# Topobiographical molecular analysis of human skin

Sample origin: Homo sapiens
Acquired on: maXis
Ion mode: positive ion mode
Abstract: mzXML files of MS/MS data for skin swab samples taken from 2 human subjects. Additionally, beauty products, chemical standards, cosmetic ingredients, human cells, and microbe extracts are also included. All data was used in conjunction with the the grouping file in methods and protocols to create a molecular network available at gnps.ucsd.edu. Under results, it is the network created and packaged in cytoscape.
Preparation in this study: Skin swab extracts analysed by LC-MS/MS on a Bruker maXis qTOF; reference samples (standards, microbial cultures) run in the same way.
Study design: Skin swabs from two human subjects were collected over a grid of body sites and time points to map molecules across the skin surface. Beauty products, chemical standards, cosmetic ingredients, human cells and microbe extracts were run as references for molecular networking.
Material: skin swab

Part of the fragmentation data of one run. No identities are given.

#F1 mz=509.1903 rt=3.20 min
strong (>30%): 181.049
medium (5-30%): 153.056 171.064 182.053 199.058 233.078 275.089 325.091 343.101 344.107
weak (<5%): 131.102 135.044 138.031 151.053 153.034 200.060 211.101 213.099 277.125 300.990 313.061 388.104

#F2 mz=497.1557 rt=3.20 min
strong (>30%): 151.039 169.050 185.080 313.089
medium (5-30%): 125.059 152.041 153.055 170.051 215.094 233.076 276.104 289.133 295.081 298.070 307.141 314.092 377.100 388.100 390.117 459.130 495.245 495.288

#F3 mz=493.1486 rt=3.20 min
strong (>30%): 281.135 388.109
medium (5-30%): 119.087 151.038 169.044 181.050 185.081 209.079 225.122 234.087 249.044 267.054 277.022 279.134 283.077 283.151 285.063 285.135 293.105 297.151 313.084 389.109

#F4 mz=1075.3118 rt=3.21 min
strong (>30%): 549.157 550.157
medium (5-30%): 123.044 131.043 151.038 153.061 167.076 175.111 181.049 199.109 241.089 301.077 333.201 343.103 402.193 442.162 528.175 544.199 545.196 546.204 612.127 1072.593

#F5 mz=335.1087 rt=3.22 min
strong (>30%): 230.069
medium (5-30%): 105.031 149.058 150.063 179.003 231.068 285.061
weak (<5%): 145.013 160.990 163.030 173.072 205.127 215.023 233.081 247.093 267.055 295.043 299.147 319.151 319.187 333.133 333.162

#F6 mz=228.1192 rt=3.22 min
strong (>30%): 105.033 149.059
medium (5-30%): 150.062 211.097
weak (<5%): 109.068 116.999 120.028 127.117 153.125 163.110 167.042 173.046 179.010 191.108 207.054 207.119 209.122

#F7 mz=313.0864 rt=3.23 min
strong (>30%): 149.059
medium (5-30%): 105.033 133.067 143.107 150.061 151.037 152.061 177.089 187.120 209.117 219.085 225.119 231.161 267.054 279.136 283.024 285.070 293.140 295.084 297.121 297.155 311.150

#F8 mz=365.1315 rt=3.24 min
strong (>30%): 365.135
medium (5-30%): 251.126 363.175
weak (<5%): 99.045 111.084 116.032 119.089 131.072 164.113 167.109 208.147 231.119 240.167 271.056 279.031 282.172 307.158 309.164 328.233 343.108 349.194 363.140

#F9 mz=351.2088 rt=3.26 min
strong (>30%): 351.213
medium (5-30%): 94.065 109.060 158.077 164.026 174.060 179.117 181.086 209.076 217.084 233.153 256.081 278.165 287.136 288.050 315.168 320.175 335.195 341.097 348.154 349.159 349.200

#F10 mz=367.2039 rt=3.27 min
strong (>30%): 365.135 367.206
medium (5-30%): 251.125 309.169 365.193
weak (<5%): 137.029 195.104 205.087 231.104 233.075 235.124 243.100 264.177 291.158 331.188 349.193 351.228

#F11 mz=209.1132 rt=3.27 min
strong (>30%): 149.059
medium (5-30%): 91.053 96.994 99.044 105.032 109.066 111.041 121.066 133.088 133.104 145.100 147.114 163.120 175.148 177.055 181.080 182.125 189.080 191.106 191.139 193.043 193.119

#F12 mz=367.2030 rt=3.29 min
strong (>30%): 365.135 367.206
medium (5-30%): 251.124 309.165 365.193
weak (<5%): 206.077 207.099 211.081 223.131 233.113 252.131 291.152 293.136 303.198 310.168 333.123 351.143
